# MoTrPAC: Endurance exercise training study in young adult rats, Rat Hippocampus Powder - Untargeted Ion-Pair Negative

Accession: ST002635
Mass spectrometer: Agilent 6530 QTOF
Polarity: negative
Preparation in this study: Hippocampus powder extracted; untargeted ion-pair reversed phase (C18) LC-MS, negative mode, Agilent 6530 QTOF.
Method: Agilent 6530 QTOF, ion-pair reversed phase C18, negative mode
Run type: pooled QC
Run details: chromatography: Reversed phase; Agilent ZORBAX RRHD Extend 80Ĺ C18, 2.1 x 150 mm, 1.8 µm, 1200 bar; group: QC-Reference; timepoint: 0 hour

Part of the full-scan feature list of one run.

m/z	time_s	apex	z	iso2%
824.555	880	2.2e3	1	-
475.175	880	2.1e3	1	-
992.002	880	2.0e3	-	-
986.241	880	1.6e3	-	-
586.329	880	1.6e3	-	-
558.431	880	1.3e3	-	-
1032.019	880	1.3e3	-	-
1170.044	880	1.3e3	-	-
1068.034	880	1.2e3	-	-
982.022	880	1.2e3	-	-
554.455	880	1.2e3	-	-
498.302	880	1.1e3	-	-
1064.464	880	1.0e3	-	-
1149.442	880	1.0e3	-	-
1153.027	880	9.8e2	-	-
934.016	880	9.7e2	-	-
1111.016	880	9.1e2	-	-
1133.009	880	8.7e2	-	-
734.413	881	2.9e3	-	-
478.150	881	2.6e3	-	-
901.263	881	2.1e3	-	-
199.171	881	1.8e3	-	-
565.333	881	1.7e3	-	-
1124.042	881	1.4e3	-	-
560.153	881	1.3e3	-	-
1046.033	881	1.2e3	-	-
1078.020	881	1.2e3	-	-
1014.030	881	1.1e3	-	-
811.598	881	1.0e3	-	-
1022.010	881	9.8e2	-	-
1042.023	881	9.0e2	-	-
1115.040	881	8.6e2	-	-
729.596	881	8.1e2	-	-
1035.019	881	7.4e2	-	-
1178.034	882	1.5e3	-	-
563.127	882	1.2e3	-	-
607.377	882	1.2e3	-	-
578.376	882	1.2e3	-	-
1184.046	882	1.1e3	-	-
990.021	882	1.0e3	-	-
574.311	882	1.0e3	-	-
1088.038	882	1.0e3	-	-
1177.028	882	9.4e2	-	-
600.340	882	8.2e2	-	-
397.227	883	1.9e3	-	-
822.036	883	1.6e3	-	-
472.004	883	1.3e3	-	-
441.254	883	1.2e3	-	-
868.562	883	1.1e3	-	-
1130.041	883	1.1e3	-	-
1198.025	883	9.7e2	-	-
1181.025	883	8.6e2	-	-
932.008	883	8.0e2	-	-
112.986	883	7.4e2	-	-
567.356	884	2.9e3	1	-
789.245	884	2.2e3	-	-
822.612	884	2.2e3	1	41
914.072	884	2.1e3	-	-
874.221	884	1.7e3	-	-
316.921	884	1.6e3	-	-
528.475	884	1.4e3	-	-
526.322	884	1.4e3	-	-
959.197	884	1.1e3	-	-
652.331	884	1.1e3	-	-
1129.156	884	1.0e3	-	-
1144.014	884	1.0e3	-	-
465.310	884	9.7e2	-	-
402.298	884	9.1e2	-	-
551.030	884	8.5e2	-	-
1166.026	884	8.4e2	-	-
1000.019	884	7.5e2	-	-
701.291	885	2.3e3	-	-
485.280	885	1.8e3	-	-
953.038	885	1.2e3	-	-
1114.022	885	1.1e3	-	-
1062.017	885	1.0e3	-	-
1026.030	885	1.0e3	-	-
632.277	886	1.7e3	-	-
1180.018	886	1.1e3	-	-
556.979	886	8.0e2	-	-
829.296	887	2.1e3	-	-
489.365	887	1.9e3	-	-
495.300	887	1.6e3	-	-
629.247	887	1.5e3	-	-
659.344	887	1.4e3	-	-
486.877	887	1.3e3	-	-
744.321	887	1.2e3	-	-
999.249	887	1.0e3	-	-
1156.028	887	1.0e3	1	-
474.979	887	9.8e2	-	-
883.616	887	8.5e2	-	-
790.581	887	8.1e2	-	-
662.334	887	7.7e2	-	-
823.255	887	7.7e2	-	-
531.273	888	2.4e3	-	-
738.278	888	2.2e3	1	-
412.165	888	1.6e3	-	-
727.643	888	1.5e3	-	-
573.322	888	1.5e3	-	-
571.332	888	1.3e3	-	-
1092.008	888	1.0e3	-	-
388.179	888	1.0e3	-	-
595.994	888	9.9e2	-	-
1160.029	888	8.7e2	-	-
807.016	888	8.2e2	-	-
731.624	889	1.8e3	-	-
231.944	889	1.6e3	-	-
984.996	889	1.3e3	-	-
908.229	889	1.2e3	-	-
1084.231	889	1.2e3	-	-
1176.004	889	1.1e3	-	-
914.274	889	1.1e3	-	-
1169.204	889	8.8e2	-	-
467.312	889	8.8e2	-	-
1174.962	890	2.9e3	-	-
386.237	890	2.6e3	-	-
552.332	890	2.1e3	-	-
493.338	890	1.8e3	-	-
674.363	890	1.5e3	1	-
491.322	890	1.3e3	1	-
751.075	890	1.3e3	1	-
1174.021	890	1.0e3	-	-
826.469	890	1.0e3	-	-
1118.018	890	9.8e2	-	-
848.454	890	9.5e2	-	-
869.564	890	9.5e2	-	-
621.395	890	8.4e2	-	-
554.358	890	7.4e2	-	-
557.382	891	2.9e3	-	-
507.272	891	2.8e3	-	-
928.290	891	2.4e3	-	-
928.087	891	2.0e3	-	-
1098.243	891	2.0e3	1	-
520.269	891	1.6e3	-	-
669.297	891	1.6e3	-	-
668.626	891	1.3e3	-	-
554.007	891	1.3e3	-	-
571.193	891	1.0e3	-	-
640.282	891	9.1e2	-	-
1168.022	891	8.8e2	-	-
1194.024	891	8.4e2	-	-
845.310	891	7.4e2	-	-
587.373	891	7.4e2	-	-
787.612	892	1.3e3	1	-
921.029	892	1.2e3	1	-
577.144	892	1.1e3	-	-
810.238	892	9.9e2	-	-
732.618	892	9.4e2	1	-
1131.259	892	8.1e2	-	-
730.380	892	7.2e2	-	-
660.347	893	2.1e3	-	-
666.097	893	1.9e3	1	-
1183.222	893	1.7e3	-	-
489.190	893	1.6e3	1	-
492.165	893	1.5e3	-	-
390.312	893	1.5e3	-	-
553.335	893	1.2e3	-	-
574.168	893	1.1e3	-	-
882.617	893	1.0e3	-	-
328.186	893	1.0e3	-	-
728.644	893	1.0e3	-	-
935.986	893	8.9e2	-	-
1007.009	893	8.6e2	-	-
337.183	893	8.5e2	-	-
758.336	894	2.6e3	1	-
844.518	894	2.6e3	-	-
667.625	894	2.4e3	-	-
1013.268	894	2.0e3	1	30
929.493	894	1.6e3	-	-
929.294	894	1.4e3	-	-
852.583	894	1.3e3	1	-
469.029	894	1.0e3	-	-
63.993	894	8.7e2	-	-
592.393	894	7.8e2	-	-
556.307	895	1.6e3	-	-
435.211	895	1.4e3	-	-
584.347	895	7.9e2	-	-
494.332	896	2.7e3	-	-
570.330	896	2.4e3	-	-
524.280	896	2.2e3	1	-
799.278	896	1.6e3	-	-
568.313	896	1.3e3	-	-
884.253	896	1.1e3	-	-
1034.019	896	8.1e2	-	-
474.977	896	7.6e2	-	-
1038.472	897	2.2e3	1	-
714.298	897	1.8e3	1	-
279.233	897	1.7e3	-	-
740.255	897	1.1e3	1	-
892.516	897	9.8e2	-	-
1010.141	897	9.7e2	-	-
1054.206	897	9.3e2	-	-
969.230	897	7.3e2	-	-
953.495	898	2.8e3	1	-
755.214	898	1.8e3	-	-
1043.611	898	1.5e3	-	-
582.280	898	1.4e3	-	-
840.189	898	1.3e3	-	-
656.269	898	1.3e3	-	-
925.166	898	1.2e3	-	-
